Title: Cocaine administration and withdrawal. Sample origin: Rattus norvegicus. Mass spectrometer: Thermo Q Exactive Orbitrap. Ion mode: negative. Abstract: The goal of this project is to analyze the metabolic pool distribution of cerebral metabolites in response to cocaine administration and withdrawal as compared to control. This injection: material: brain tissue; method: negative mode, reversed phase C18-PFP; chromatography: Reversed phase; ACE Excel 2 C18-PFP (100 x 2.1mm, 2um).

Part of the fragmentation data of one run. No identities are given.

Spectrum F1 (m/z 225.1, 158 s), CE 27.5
81.0; 111
83.0; 999
83.9; 23
125.0; 57
126.1; 13
143.0; 236
181.1; 33
192.0; 21
207.2; 593
208.2; 10
209.0; 52
225.0; 13

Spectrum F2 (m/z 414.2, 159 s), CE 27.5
190.0; 143
293.1; 40
294.1; 43
334.1; 40
341.1; 510
342.2; 65
353.2; 274
354.2; 40
355.2; 46
370.2; 35
379.3; 29
396.3; 280
397.1; 999
398.1; 62

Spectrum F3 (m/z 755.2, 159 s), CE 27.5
702.0; 17
711.1; 215
712.0; 63
718.1; 160
719.0; 24
724.1; 74
724.9; 18
732.9; 999
733.6; 678
734.5; 27
736.2; 24
737.5; 21
739.8; 163
740.6; 208

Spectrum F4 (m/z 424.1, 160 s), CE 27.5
201.1; 20
345.1; 13
379.1; 75
380.2; 30
406.1; 209
407.0; 999
408.1; 13

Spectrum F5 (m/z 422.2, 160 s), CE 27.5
334.1; 67
378.1; 341
379.2; 20
405.0; 999
406.0; 78

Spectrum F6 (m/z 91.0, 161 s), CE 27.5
58.9; 60
70.9; 82
88.9; 35
90.9; 999

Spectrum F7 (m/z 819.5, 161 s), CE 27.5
601.3; 165
602.4; 71
603.5; 29
621.2; 36
672.5; 35
730.3; 195
731.3; 29
757.5; 35
758.5; 53
759.9; 37
775.4; 108
797.6; 42
801.3; 999
802.5; 330

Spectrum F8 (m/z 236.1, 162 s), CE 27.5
88.0; 999
89.0; 26
103.0; 18
118.0; 21
147.0; 756
148.0; 72
164.1; 301
165.1; 27
173.9; 25
175.0; 17
192.0; 256
193.0; 44
217.9; 50
220.0; 48

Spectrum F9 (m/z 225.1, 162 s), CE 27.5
81.0; 141
82.9; 999
125.0; 82
126.2; 11
143.0; 211
181.0; 13
182.1; 11
192.1; 67
207.1; 587
208.3; 41
209.1; 37

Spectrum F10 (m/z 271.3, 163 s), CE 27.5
113.2; 101
131.0; 999
132.0; 28
196.0; 469
197.2; 254
209.2; 136
210.0; 38
212.9; 31
225.9; 52
227.1; 243
228.2; 49
243.1; 61
253.0; 80
254.1; 28

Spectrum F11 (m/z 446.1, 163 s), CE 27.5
334.1; 67
335.2; 17
364.2; 147
366.1; 999
367.2; 158
401.0; 13
402.0; 27
427.8; 11
429.0; 83

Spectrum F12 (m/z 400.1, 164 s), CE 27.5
146.1; 12
190.0; 82
192.1; 403
207.0; 182
383.2; 999

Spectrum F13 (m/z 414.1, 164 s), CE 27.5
282.2; 28
338.1; 347
355.1; 999
396.1; 58
397.1; 35

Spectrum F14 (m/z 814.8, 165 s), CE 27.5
294.2; 68
338.1; 300
355.2; 80
383.2; 109
400.1; 934
414.1; 999
667.4; 27
734.3; 18
758.9; 16
770.2; 19
795.3; 18
796.4; 15
797.4; 20
798.7; 37

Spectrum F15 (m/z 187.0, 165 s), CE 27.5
79.9; 278
80.9; 222
107.0; 414
108.0; 22
124.9; 20
142.9; 10
169.0; 16
187.0; 999

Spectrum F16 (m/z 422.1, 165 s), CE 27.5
287.1; 51
334.1; 39
378.1; 196
379.1; 12
405.0; 999
406.2; 70

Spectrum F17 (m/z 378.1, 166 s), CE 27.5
287.2; 12
334.1; 999
335.2; 90
361.0; 780
362.1; 50

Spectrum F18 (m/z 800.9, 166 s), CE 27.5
334.2; 16
378.2; 63
383.1; 72
400.2; 999
401.0; 13
422.2; 22
609.4; 14
728.2; 57
739.1; 14
767.2; 36
777.7; 33
782.4; 41
784.2; 190
785.3; 26

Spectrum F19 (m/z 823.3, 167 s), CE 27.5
383.1; 37
400.2; 327
405.2; 77
422.1; 365
732.3; 15
778.4; 25
789.3; 307
790.4; 83
791.1; 30
804.3; 24
806.2; 999
807.3; 225
812.9; 47
814.1; 17

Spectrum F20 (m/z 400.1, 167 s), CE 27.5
146.0; 28
150.0; 16
190.0; 208
192.0; 999
207.0; 436
383.1; 809

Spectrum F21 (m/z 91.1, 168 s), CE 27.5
59.0; 59
70.9; 70
88.9; 41
90.9; 999

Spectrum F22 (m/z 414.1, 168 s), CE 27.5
189.9; 29
337.4; 112
338.1; 388
341.1; 52
353.2; 39
354.5; 84
355.1; 999
356.1; 44
369.2; 141
370.2; 66
395.5; 30
396.3; 98
397.3; 156
398.2; 33

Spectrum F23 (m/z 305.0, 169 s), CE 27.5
137.0; 14
164.7; 28
180.1; 109
218.1; 53
226.8; 22
233.0; 11
249.0; 11
261.0; 999
262.1; 115
268.0; 11
273.2; 12
286.0; 18
286.9; 36
288.1; 53

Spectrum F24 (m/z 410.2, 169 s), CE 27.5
128.0; 224
219.2; 118
220.2; 34
263.1; 452
264.3; 45
281.2; 999
282.2; 95
331.2; 94
349.3; 45
365.2; 42
366.2; 144
390.9; 36
392.2; 959
393.2; 267

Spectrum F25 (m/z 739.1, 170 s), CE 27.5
615.1; 47
637.2; 68
646.1; 102
666.3; 49
699.1; 217
699.9; 64
708.1; 999
708.9; 171
710.3; 115
711.4; 56
717.1; 111
720.9; 481
721.6; 573
730.0; 566

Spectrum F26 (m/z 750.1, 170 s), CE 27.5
635.1; 169
635.9; 78
657.2; 182
666.5; 97
685.4; 44
688.4; 57
710.2; 145
719.1; 999
719.9; 242
727.8; 693
728.6; 944
731.3; 107
732.4; 149
741.1; 364

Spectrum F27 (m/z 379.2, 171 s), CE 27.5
217.0; 999
218.1; 69
334.2; 71
335.1; 39
336.1; 26
361.1; 85
362.0; 19
363.2; 47

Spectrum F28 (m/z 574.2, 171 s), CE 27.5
352.2; 999
555.1; 15

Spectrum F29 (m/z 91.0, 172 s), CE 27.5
59.0; 56
70.9; 80
89.1; 36
91.0; 999

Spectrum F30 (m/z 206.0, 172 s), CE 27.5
161.2; 98
161.9; 999
186.9; 16
197.8; 13
